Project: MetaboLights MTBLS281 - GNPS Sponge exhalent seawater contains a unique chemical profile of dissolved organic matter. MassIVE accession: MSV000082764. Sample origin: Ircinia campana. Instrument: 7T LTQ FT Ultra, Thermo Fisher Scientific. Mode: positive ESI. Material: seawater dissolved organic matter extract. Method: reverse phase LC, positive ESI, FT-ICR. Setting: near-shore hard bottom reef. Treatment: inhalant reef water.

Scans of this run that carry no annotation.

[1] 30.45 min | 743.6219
311.281:13 338.139:47 414.705:13 442.249:20 507.188:12 593.308:13 625.312:12 674.959:16 684.672:13 698.923:14 700.231:18 711.409:28 725.449:100 726.088:24

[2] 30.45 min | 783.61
299.109:13 359.321:15 423.053:9 433.411:15 482.823:9 494.103:16 587.323:17 723.718:18 727.153:9 737.545:9 738.275:19 739.326:28 753.812:15 765.480:100

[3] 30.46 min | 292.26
206.095:5 219.170:100 233.061:6 234.186:4 246.119:9 246.977:4 248.190:7 249.206:4 251.017:4 256.170:4 264.130:7 274.062:32 275.158:16 277.944:4

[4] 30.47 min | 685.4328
357.359:32 482.377:44 526.281:45 541.149:30 576.346:43 597.453:41 615.245:37 623.202:31 639.324:66 640.412:84 641.557:34 643.437:44 668.386:100 669.196:63

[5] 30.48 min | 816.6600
454.153:23 613.489:21 627.056:18 680.553:30 726.426:35 757.377:25 758.464:100 763.645:21 770.386:32 772.132:55 774.580:52 775.892:23 780.575:20 798.220:33

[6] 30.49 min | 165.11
58.893:5 82.076:4 83.041:37 107.911:6 119.022:6 122.050:16 122.990:31 123.916:100 136.824:27 146.980:10 147.979:90

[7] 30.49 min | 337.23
264.105:8 265.215:8 266.059:9 276.273:8 277.121:10 278.203:8 279.044:7 291.117:9 293.130:20 295.201:9 309.343:10 310.203:11 319.116:100 320.091:40

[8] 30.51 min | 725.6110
372.247:7 389.246:7 392.890:7 419.891:8 431.145:100 449.452:7 454.202:7 472.430:9 551.417:10 579.202:10 635.681:8 681.891:10 683.539:7 707.370:22

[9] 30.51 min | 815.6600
334.159:13 421.253:13 429.388:15 433.161:27 502.345:21 507.139:17 683.274:18 711.389:14 725.386:26 757.347:100 773.232:31 774.816:15 785.238:16 797.456:58

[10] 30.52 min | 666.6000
240.139:41 300.194:29 503.303:37 523.229:55 586.454:42 602.388:37 605.495:43 607.473:58 622.399:64 623.238:100 626.211:33 630.098:45 648.351:76 649.438:49

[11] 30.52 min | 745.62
341.280:19 381.132:13 384.989:15 390.346:19 411.229:20 582.172:17 609.161:20 663.096:24 666.621:12 700.375:19 701.453:13 703.344:12 718.164:14 727.358:100

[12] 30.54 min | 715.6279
397.342:31 417.435:20 424.158:23 428.373:30 542.195:22 579.177:21 595.325:71 619.018:21 629.074:37 635.294:28 641.432:31 670.365:19 671.443:26 697.471:100

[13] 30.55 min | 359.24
230.029:9 271.148:9 272.271:10 275.970:14 298.116:16 300.118:24 314.343:21 315.365:40 317.168:11 331.143:16 340.267:19 341.129:100 342.170:50 343.072:10

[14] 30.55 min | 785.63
331.348:41 447.156:28 489.679:34 533.275:34 566.020:27 659.782:42 683.437:38 703.500:28 725.323:100 741.411:51 743.019:28 743.537:36 749.455:32 767.559:91

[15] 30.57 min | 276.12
203.129:11 204.089:11 216.145:15 217.141:14 218.129:14 230.145:23 231.081:14 232.116:14 234.158:12 244.184:16 247.970:17 257.094:19 258.125:100 259.231:25

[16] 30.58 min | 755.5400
395.225:9 407.266:13 435.242:14 572.433:46 591.043:11 661.367:9 687.500:11 695.241:58 696.430:100 709.649:10 711.378:9 727.273:10 737.374:11 738.403:19

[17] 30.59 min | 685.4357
293.008:14 411.420:24 482.199:15 498.365:36 518.258:15 520.476:16 557.031:15 558.449:28 567.307:19 597.284:14 639.298:16 666.494:17 667.354:100 668.181:19

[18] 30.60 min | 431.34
344.941:5 359.365:8 362.940:7 370.274:9 372.198:8 386.233:7 387.172:13 388.174:10 401.260:6 402.107:5 403.344:11 404.255:8 413.248:100 414.127:42

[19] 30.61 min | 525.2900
397.108:18 425.078:18 436.823:12 438.213:14 463.305:14 465.285:11 478.713:14 480.494:16 481.463:22 482.300:21 484.382:13 497.328:15 507.277:100 508.240:27

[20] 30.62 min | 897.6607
473.103:72 479.034:34 625.352:38 640.346:57 677.167:31 682.262:31 754.487:31 812.494:95 834.388:77 837.209:32 839.052:100 850.591:37 868.813:50 879.031:79

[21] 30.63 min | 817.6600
231.222:22 328.900:36 377.120:24 433.231:20 437.885:24 483.152:22 529.409:21 543.043:21 569.046:22 665.282:21 681.194:30 759.471:28 780.853:27 799.168:100

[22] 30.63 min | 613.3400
349.329:37 395.365:23 454.100:22 525.277:42 553.408:20 554.406:20 557.154:20 567.167:36 569.181:100 585.473:36 594.514:24 595.107:76 595.717:67 596.369:24

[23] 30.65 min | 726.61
314.161:27 431.126:75 431.795:42 432.308:100 445.491:30 551.112:26 565.374:29 595.171:25 636.242:27 682.460:51 683.098:77 684.166:41 708.454:41 718.086:55

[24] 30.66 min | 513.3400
241.073:16 368.987:16 439.203:24 445.348:21 453.306:19 454.238:19 456.419:22 457.390:22 469.148:28 470.335:31 477.328:28 485.245:37 495.141:100 496.127:92

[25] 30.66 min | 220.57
159.986:16 161.032:15 162.032:20 162.950:15 176.087:25 176.985:30 178.067:44 179.045:18 192.125:24 192.986:18 202.043:68 203.071:100 204.081:47 205.017:24

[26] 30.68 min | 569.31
385.098:2 404.354:2 454.166:3 507.160:3 509.277:3 523.350:3 524.357:5 525.332:2 533.167:4 538.158:3 550.280:3 551.171:11 552.140:6 569.303:100

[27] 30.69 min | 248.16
162.054:14 175.167:10 189.104:15 190.077:21 192.240:10 202.136:18 203.109:17 204.252:15 206.133:24 207.112:14 216.108:10 220.086:29 230.073:100 231.031:31

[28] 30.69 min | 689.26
261.186:28 340.291:29 377.288:31 517.618:27 547.215:59 571.327:35 600.145:27 625.379:35 629.093:35 642.846:37 644.430:31 659.113:38 670.986:45 671.580:100

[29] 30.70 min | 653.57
347.337:19 517.232:19 585.120:17 594.228:32 607.141:16 609.452:14 615.018:21 617.336:24 623.318:24 624.338:17 625.532:26 635.275:100 636.224:37 644.898:16

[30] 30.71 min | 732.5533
267.287:50 354.312:38 385.156:30 399.239:29 426.150:37 441.385:35 444.243:27 472.211:34 476.451:33 578.480:28 616.001:39 686.177:34 692.362:26 714.292:100

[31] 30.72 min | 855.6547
383.332:31 405.057:52 406.991:48 477.056:35 545.078:30 669.540:45 718.997:65 722.761:28 727.146:63 774.307:46 797.427:37 808.765:63 811.458:100 837.405:32

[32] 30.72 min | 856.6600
371.193:55 386.173:33 400.076:50 422.260:40 462.250:38 507.406:24 522.319:22 534.907:38 536.818:26 666.379:39 694.222:34 768.365:27 838.576:100 847.264:40

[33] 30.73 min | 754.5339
239.148:3 405.210:4 504.203:3 549.315:7 550.091:8 551.504:3 568.835:3 571.325:21 695.237:100 695.762:22 710.428:10 719.289:3 736.269:5 737.159:6

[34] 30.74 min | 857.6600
573.315:27 579.240:45 633.932:28 638.829:30 672.093:68 685.219:33 725.522:28 790.222:28 794.168:26 811.102:30 815.539:100 825.394:40 839.572:87 840.513:38

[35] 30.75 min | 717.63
340.143:20 401.054:32 402.908:29 449.368:22 453.822:24 461.398:20 581.113:20 637.254:51 643.562:26 657.425:28 671.409:20 699.172:100 699.792:36 703.053:19

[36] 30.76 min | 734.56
253.170:51 365.304:26 405.335:38 563.458:40 574.466:32 648.072:30 652.259:28 660.396:33 662.749:52 674.257:100 692.748:34 699.674:45 703.795:58 716.077:78

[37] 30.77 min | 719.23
271.077:48 374.390:49 615.277:64 617.342:44 634.301:100 646.453:48 658.964:60 660.429:70 668.961:79 675.502:48 691.646:60 700.162:86 701.114:61 719.225:62

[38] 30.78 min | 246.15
187.184:15 188.055:30 190.088:24 200.084:18 202.176:17 203.146:22 204.040:25 205.010:17 215.217:21 216.155:16 218.093:36 228.091:100 229.240:23 231.113:40

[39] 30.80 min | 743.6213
310.090:19 382.997:28 457.408:34 464.316:17 489.050:22 514.145:20 544.608:29 549.684:29 570.133:16 581.737:16 681.430:43 725.008:100 725.551:99 727.689:22

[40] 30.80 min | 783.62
367.057:47 423.066:41 429.241:63 454.976:56 458.817:55 495.337:77 543.327:37 597.227:41 724.402:53 726.477:61 737.131:71 739.520:99 764.757:47 765.568:100

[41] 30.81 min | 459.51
263.154:13 269.148:13 286.092:14 385.145:14 391.194:15 397.010:17 400.318:16 412.168:14 413.259:26 415.220:59 427.191:17 432.250:46 441.180:80 442.224:100

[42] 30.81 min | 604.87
297.243:22 325.068:25 429.143:39 495.190:20 523.015:19 531.846:18 545.421:22 558.095:63 560.043:18 560.569:27 561.348:36 574.719:25 586.378:51 587.346:100

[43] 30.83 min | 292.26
204.034:6 219.143:100 232.126:5 236.138:4 246.183:8 247.038:4 248.145:7 249.213:4 250.170:6 251.061:4 264.113:10 265.028:5 274.111:33 275.066:11

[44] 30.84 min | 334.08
220.150:8 270.167:8 272.082:11 274.197:12 275.081:11 288.100:34 289.089:33 290.170:27 292.033:15 305.220:16 306.232:27 315.155:51 316.206:100 317.054:22

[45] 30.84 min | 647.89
342.359:28 501.326:43 530.971:35 541.336:36 555.564:34 557.440:47 567.335:44 587.283:31 600.850:27 604.220:64 615.893:51 629.411:100 630.108:45 631.355:62

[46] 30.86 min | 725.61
316.070:6 427.105:10 431.117:100 448.869:9 449.401:6 631.886:18 656.997:16 665.515:7 679.162:18 679.923:6 689.355:11 695.141:6 702.395:10 707.277:12

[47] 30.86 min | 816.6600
397.370:25 400.293:21 405.281:16 486.055:33 491.916:16 512.196:35 615.083:16 718.240:26 735.401:23 748.140:21 758.477:86 760.221:28 774.520:100 798.662:30

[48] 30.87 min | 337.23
254.125:13 276.229:11 277.097:17 278.182:16 279.019:11 292.207:12 293.238:31 294.044:25 294.913:15 296.308:11 309.283:24 310.209:10 319.145:100 320.133:49

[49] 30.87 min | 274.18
204.183:11 214.153:15 215.037:34 216.132:15 218.165:10 228.170:35 228.974:11 231.224:15 232.182:10 245.158:14 246.146:32 256.131:100 257.220:35 259.167:17

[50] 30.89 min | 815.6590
303.151:13 519.232:16 531.609:15 534.466:13 614.159:12 629.579:16 652.384:17 673.308:12 695.791:13 725.284:18 757.452:100 769.005:13 773.330:37 797.231:14

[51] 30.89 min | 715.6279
373.219:27 383.275:38 390.452:30 457.473:27 595.368:65 596.449:30 630.459:33 647.257:37 653.232:53 657.098:75 671.651:30 697.294:100 698.179:45 715.638:91

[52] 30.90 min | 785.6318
381.171:21 421.433:19 423.381:20 503.269:32 524.583:18 580.742:20 666.509:18 682.789:34 683.453:29 723.592:19 727.772:42 743.651:100 750.175:22 767.332:18

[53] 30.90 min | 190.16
119.979:53 121.017:28 122.044:18 134.164:38 147.051:26 148.093:96 148.985:100 157.195:11 161.057:20 162.130:50 163.017:9 172.005:31 172.967:67 175.022:27

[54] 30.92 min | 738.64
348.327:24 399.266:24 414.954:33 420.074:28 424.047:23 428.179:24 507.414:30 627.332:26 670.333:32 692.365:39 694.142:27 697.505:36 720.404:100 721.348:51

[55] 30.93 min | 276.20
175.061:7 204.075:8 205.154:11 216.075:13 217.205:12 218.165:13 230.129:25 232.127:32 233.104:14 234.261:14 248.024:25 258.103:100 259.221:23 261.136:12

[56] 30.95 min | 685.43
275.073:42 354.298:45 387.402:53 525.315:81 601.657:38 613.578:37 639.550:64 641.350:43 642.275:83 649.047:51 656.362:40 666.339:39 667.379:75 668.336:100

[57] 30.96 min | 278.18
192.996:9 218.129:24 219.133:44 220.230:15 232.129:16 233.157:9 234.210:18 235.081:16 236.125:12 237.200:9 242.222:11 250.215:24 260.159:100 261.084:26

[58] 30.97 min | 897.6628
271.291:69 372.827:40 390.062:73 415.402:74 462.058:59 511.049:48 512.128:77 601.354:100 635.284:38 760.869:86 834.503:39 850.550:43 878.914:41 879.488:92

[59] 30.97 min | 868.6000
375.986:49 410.136:38 454.987:65 465.202:26 470.236:29 473.081:29 504.459:67 518.452:45 608.558:47 669.450:33 713.761:27 732.540:26 849.922:35 850.513:100

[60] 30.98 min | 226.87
158.892:100 167.172:6 168.102:9 170.201:6 181.174:6 184.025:8 185.105:10 198.164:7 199.051:16 208.035:47 209.132:22 209.997:6 210.980:6 212.133:7

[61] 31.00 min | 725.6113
407.237:54 431.226:82 432.342:89 446.342:52 450.079:46 467.026:28 472.230:36 473.916:35 501.187:24 680.430:43 698.553:37 699.161:25 708.420:100 709.329:24

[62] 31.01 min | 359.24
282.133:14 286.065:16 300.184:29 313.072:24 315.261:19 316.283:28 317.271:18 330.249:21 331.180:22 332.175:26 340.159:14 341.180:100 342.161:85 345.308:14

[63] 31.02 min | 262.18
190.093:11 202.078:9 202.975:8 204.008:12 215.948:13 217.204:8 218.101:10 219.034:12 220.119:18 232.239:9 234.297:17 244.075:100 245.084:22 247.161:11

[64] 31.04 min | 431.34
241.069:7 341.111:6 362.682:19 371.319:8 372.033:7 372.902:7 384.847:6 385.969:8 387.313:14 390.224:15 403.121:11 403.932:8 413.296:100 414.200:34

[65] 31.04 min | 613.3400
401.351:15 457.276:17 460.432:23 464.193:15 475.972:15 554.309:26 566.998:31 568.384:20 569.500:50 570.409:15 583.450:16 585.353:19 595.249:100 596.355:41

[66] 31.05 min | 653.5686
331.158:30 419.135:25 429.043:37 493.158:20 556.515:20 558.828:22 593.411:25 595.522:26 608.022:24 609.582:47 624.751:24 635.101:100 635.724:27 636.423:40

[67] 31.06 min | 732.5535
288.219:36 323.270:60 327.282:36 341.274:46 429.479:42 483.242:48 485.311:48 501.159:38 529.339:64 548.471:69 583.135:64 664.958:36 686.423:41 715.361:100

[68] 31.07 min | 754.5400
414.372:3 429.191:3 460.438:3 571.358:15 573.242:2 617.834:3 651.411:3 686.655:4 690.689:2 695.266:100 713.349:2 719.404:3 727.474:2 736.515:6

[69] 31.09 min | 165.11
59.044:3 83.038:33 95.081:4 105.967:3 108.945:3 120.108:3 120.943:5 121.958:7 122.955:28 123.964:100 137.036:16 137.977:3 146.879:8 147.991:86

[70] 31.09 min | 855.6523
424.084:36 477.196:35 506.345:34 615.316:100 652.075:35 752.301:35 764.243:35 776.062:78 781.965:41 795.190:62 796.431:37 810.240:100 812.445:89 838.497:97

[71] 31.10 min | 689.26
351.179:23 364.143:20 396.138:28 475.366:25 488.110:21 497.527:24 552.858:25 589.242:29 620.644:26 632.031:20 642.125:28 670.208:92 670.872:22 671.457:100

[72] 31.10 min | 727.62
220.988:43 403.330:44 418.233:42 432.212:100 433.260:56 447.369:43 451.318:46 537.038:61 613.111:39 683.413:43 690.893:44 700.441:51 709.308:64 712.146:39

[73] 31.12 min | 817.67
315.229:46 361.184:58 365.317:69 434.198:50 486.185:54 505.235:69 576.235:68 643.295:61 645.447:47 653.399:59 759.555:100 770.913:87 775.273:78 781.410:57

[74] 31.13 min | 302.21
228.210:12 229.233:10 242.069:20 243.045:16 245.150:15 255.984:10 257.138:26 258.088:22 259.041:13 260.068:17 274.137:29 283.276:10 284.071:100 285.112:55

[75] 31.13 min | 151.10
69.031:7 82.913:18 89.084:8 95.073:17 106.130:5 108.907:11 109.965:100 110.851:23 121.117:6 123.050:25 124.058:10 133.141:33 133.957:71 136.112:17

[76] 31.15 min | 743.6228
339.228:11 383.200:9 395.234:9 433.143:9 435.356:11 482.396:10 616.376:9 625.301:15 633.509:17 658.230:12 664.244:10 697.305:11 699.805:22 725.458:100

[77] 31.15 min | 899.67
327.154:64 385.058:65 442.328:51 497.151:100 613.878:50 687.389:55 711.089:61 763.703:49 778.135:65 813.771:73 814.912:48 835.830:54 855.116:66 881.306:52

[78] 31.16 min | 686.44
225.260:17 326.263:15 448.367:15 509.982:15 526.300:23 586.438:17 626.127:16 627.572:14 640.352:63 641.486:29 642.497:26 667.269:31 668.302:100 669.254:42

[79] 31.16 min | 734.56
386.343:40 388.081:37 398.998:37 402.355:62 533.058:69 534.327:37 563.028:41 648.601:37 687.956:100 688.817:44 690.147:40 698.214:38 707.170:37 715.745:76

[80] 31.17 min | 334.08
246.098:12 272.194:21 274.194:25 287.150:18 288.129:29 289.258:24 290.184:17 298.208:16 305.149:12 306.261:23 315.203:47 316.211:100 317.018:26 318.244:12

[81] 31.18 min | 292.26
219.128:100 219.987:3 222.206:2 232.126:5 232.986:6 246.285:4 247.051:4 248.165:7 249.132:6 250.161:4 251.021:4 264.236:6 274.199:25 275.150:14

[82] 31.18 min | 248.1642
175.021:14 189.152:12 190.107:18 191.163:15 203.241:11 204.106:19 205.007:13 206.044:37 211.926:13 218.114:11 220.030:30 230.150:100 231.078:53 234.972:13

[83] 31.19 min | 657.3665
370.013:35 443.172:38 479.320:31 497.319:30 521.124:36 596.772:37 597.869:43 611.602:55 613.093:82 613.801:39 621.288:100 629.333:35 639.486:30 640.348:44

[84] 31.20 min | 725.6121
357.093:8 399.315:9 429.313:7 431.039:100 448.982:7 473.436:15 514.479:7 536.546:6 591.185:11 678.961:7 680.128:7 681.293:8 707.155:17 709.520:10

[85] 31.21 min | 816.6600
382.009:13 470.141:11 504.403:10 625.919:20 680.366:9 726.512:19 744.363:10 749.158:10 757.655:36 758.527:100 774.386:29 798.175:12 798.696:13 799.350:11

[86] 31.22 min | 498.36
349.135:5 370.927:9 408.219:7 410.168:5 418.204:7 426.062:5 430.222:10 437.162:11 438.324:100 454.180:9 455.318:19 463.141:8 480.205:58 481.093:21

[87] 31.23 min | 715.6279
351.378:28 379.909:29 526.514:16 569.347:16 587.535:25 595.326:17 597.086:27 617.747:16 636.142:38 657.747:16 658.507:16 671.619:22 697.128:100 698.834:15

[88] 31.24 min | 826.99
340.939:64 449.426:66 491.234:64 519.127:76 529.426:61 545.080:67 547.993:54 560.534:57 577.263:76 610.474:57 621.450:61 742.651:74 761.984:80 810.063:100

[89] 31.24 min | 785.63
502.092:49 503.299:54 512.243:40 588.304:38 648.812:50 701.154:41 713.341:61 716.680:41 725.419:65 726.899:70 732.630:59 743.295:47 757.285:67 767.419:100

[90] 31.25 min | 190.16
107.887:17 120.007:44 120.930:19 134.097:28 146.103:21 148.013:47 148.984:100 159.980:11 162.003:76 162.949:17 172.065:36 173.038:73 175.138:18 180.865:10

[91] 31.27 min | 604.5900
350.089:33 368.103:26 428.422:28 432.278:23 509.065:55 546.304:68 558.142:51 560.192:48 561.343:72 574.426:57 576.185:44 577.067:36 586.153:100 587.353:72
